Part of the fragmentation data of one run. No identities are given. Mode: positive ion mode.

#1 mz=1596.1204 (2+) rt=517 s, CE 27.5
{542.493, 672}, {645.484, 999}, {666.489, 870}, {671.503, 651}, {701.561, 424}, {725.563, 468},
{760.634, 353}, {769.488, 505}, {828.563, 648}, {854.574, 362}

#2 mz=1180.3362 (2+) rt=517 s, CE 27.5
{542.491, 894}, {543.498, 212}, {577.568, 362}, {645.487, 999}, {646.494, 318}, {666.489, 963},
{701.561, 304}, {725.549, 512}, {769.481, 480}, {828.551, 675}

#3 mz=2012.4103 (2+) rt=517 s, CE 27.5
{542.494, 413}, {645.486, 999}, {666.491, 554}, {671.502, 852}, {725.564, 448}, {769.480, 829},
{795.496, 609}, {796.504, 413}, {828.553, 868}, {854.560, 810}

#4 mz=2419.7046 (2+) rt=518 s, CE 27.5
{460.579, 373}, {577.562, 390}, {645.489, 632}, {671.501, 523}, {701.550, 544}, {769.487, 678},
{796.491, 514}, {828.554, 999}, {3756.210, 549}, {3993.456, 488}

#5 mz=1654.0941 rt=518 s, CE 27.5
{146.982, 406}, {184.074, 656}, {198.089, 336}, {276.936, 294}, {645.491, 999}, {646.494, 424},
{671.503, 906}, {839.091, 362}, {939.295, 340}, {1386.434, 458}

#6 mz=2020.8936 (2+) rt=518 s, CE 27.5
{645.489, 999}, {671.501, 357}, {760.639, 356}, {769.489, 450}, {828.559, 490}, {829.567, 537},
{854.571, 386}, {2059.516, 356}, {2916.155, 335}, {3262.666, 398}

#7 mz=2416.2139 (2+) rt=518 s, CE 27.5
{645.490, 999}, {646.484, 340}, {671.500, 460}, {701.557, 475}, {760.631, 379}, {795.490, 350},
{828.561, 739}, {829.560, 395}, {2063.235, 392}, {3244.199, 347}

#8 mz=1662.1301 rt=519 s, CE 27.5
{146.982, 628}, {645.487, 984}, {646.491, 923}, {671.503, 999}, {672.506, 959}, {673.505, 284},
{769.480, 236}, {770.479, 303}, {795.499, 265}, {796.499, 419}

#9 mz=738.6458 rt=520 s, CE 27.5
{86.097, 37}, {184.074, 999}

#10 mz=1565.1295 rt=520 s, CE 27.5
{125.000, 34}, {146.982, 44}, {184.074, 999}, {185.076, 59}, {576.557, 43}, {577.562, 40},
{645.489, 31}, {700.558, 38}, {702.564, 35}, {1136.716, 32}

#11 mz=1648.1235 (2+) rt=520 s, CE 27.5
{577.567, 278}, {645.486, 999}, {646.492, 371}, {671.504, 579}, {672.512, 256}, {769.477, 569},
{795.500, 301}, {828.554, 566}, {829.555, 300}, {854.575, 258}

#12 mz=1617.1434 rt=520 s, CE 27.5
{184.074, 999}, {185.077, 131}, {508.006, 164}, {508.077, 169}, {577.560, 130}, {645.486, 148},
{646.487, 139}, {735.568, 139}, {1340.918, 109}, {1394.243, 115}

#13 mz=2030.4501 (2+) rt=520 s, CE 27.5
{645.492, 805}, {646.495, 667}, {671.506, 827}, {701.564, 945}, {760.638, 445}, {769.489, 405},
{828.558, 671}, {854.576, 999}, {2704.735, 480}, {3637.096, 413}

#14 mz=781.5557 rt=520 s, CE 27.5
{86.097, 44}, {91.948, 126}, {91.955, 91}, {184.074, 999}, {185.078, 115}, {396.245, 21},
{626.178, 24}, {766.596, 22}

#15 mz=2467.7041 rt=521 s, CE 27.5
{199.238, 313}, {209.203, 305}, {215.952, 312}, {221.844, 325}, {237.603, 333}, {645.490, 999},
{671.501, 972}, {1527.786, 491}, {1911.770, 559}

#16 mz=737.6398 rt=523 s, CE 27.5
{86.097, 43}, {184.074, 999}

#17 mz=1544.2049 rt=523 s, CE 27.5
{146.982, 54}, {184.074, 999}, {577.564, 105}, {578.570, 123}, {621.488, 85}, {622.492, 51},
{701.555, 100}, {702.567, 81}, {760.640, 36}, {805.565, 55}

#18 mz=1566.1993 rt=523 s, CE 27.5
{125.000, 27}, {184.074, 999}, {185.077, 105}, {198.090, 20}, {577.564, 42}, {701.563, 35}

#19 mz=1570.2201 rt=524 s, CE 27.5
{125.000, 23}, {146.982, 41}, {184.074, 999}, {473.934, 25}, {621.487, 57}, {622.492, 64},
{745.475, 28}, {1533.339, 29}

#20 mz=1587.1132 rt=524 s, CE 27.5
{146.982, 309}, {184.074, 252}, {198.089, 82}, {599.505, 82}, {621.487, 999}, {622.491, 667},
{745.480, 344}, {746.485, 269}, {804.555, 235}, {805.559, 187}

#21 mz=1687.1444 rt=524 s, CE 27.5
{146.982, 515}, {449.648, 423}, {610.956, 458}, {621.493, 947}, {645.484, 481}, {671.507, 999},
{952.242, 463}, {961.508, 442}, {1021.992, 498}, {1468.594, 444}

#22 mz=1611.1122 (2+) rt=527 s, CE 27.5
{621.490, 819}, {645.489, 999}, {646.492, 515}, {665.289, 346}, {745.479, 503}, {769.481, 296},
{804.548, 547}, {829.565, 434}, {1512.704, 343}, {1814.341, 369}

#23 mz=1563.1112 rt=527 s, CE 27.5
{125.000, 30}, {184.074, 999}, {782.570, 43}

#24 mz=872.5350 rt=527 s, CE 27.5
{72.927, 121}, {86.097, 234}, {91.953, 999}, {97.992, 113}, {146.982, 440}, {310.714, 120},
{621.488, 852}, {745.478, 194}

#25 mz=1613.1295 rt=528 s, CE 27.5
{113.464, 48}, {123.059, 59}, {125.930, 50}, {146.982, 172}, {184.074, 999}, {258.568, 84},
{417.260, 89}, {621.487, 312}, {622.486, 192}, {862.289, 113}

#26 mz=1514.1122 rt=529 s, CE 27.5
{125.000, 29}, {184.074, 999}

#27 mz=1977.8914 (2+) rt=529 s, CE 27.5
{313.274, 32}, {599.506, 85}, {621.487, 999}, {622.491, 268}, {745.480, 637}, {746.483, 181},
{804.554, 875}, {805.557, 275}, {1586.135, 48}, {1587.117, 35}

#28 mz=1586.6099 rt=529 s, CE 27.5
{146.982, 201}, {198.090, 40}, {313.275, 47}, {599.506, 90}, {621.487, 999}, {622.491, 123},
{745.480, 365}, {746.482, 47}, {804.554, 237}, {805.559, 35}

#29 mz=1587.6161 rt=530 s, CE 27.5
{146.982, 300}, {184.074, 472}, {599.506, 103}, {621.487, 999}, {622.490, 709}, {623.494, 74},
{745.481, 342}, {746.483, 267}, {804.553, 215}, {805.557, 202}

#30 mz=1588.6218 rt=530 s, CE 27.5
{125.000, 30}, {146.982, 60}, {184.074, 999}, {621.487, 129}, {622.490, 137}, {623.495, 65},
{745.479, 35}, {746.484, 49}, {805.557, 35}, {806.566, 34}

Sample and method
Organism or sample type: Mus musculus
Acquired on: Thermo Q Exactive Orbitrap
Treatment: dimethyl fumarate
Medium: control diet
Material: blood plasma
Sample: sample source: Plasma; chromatography: Reversed phase; Thermo Acclaim C30 (150 x 2.1mm,3um); diet: ctrl
Data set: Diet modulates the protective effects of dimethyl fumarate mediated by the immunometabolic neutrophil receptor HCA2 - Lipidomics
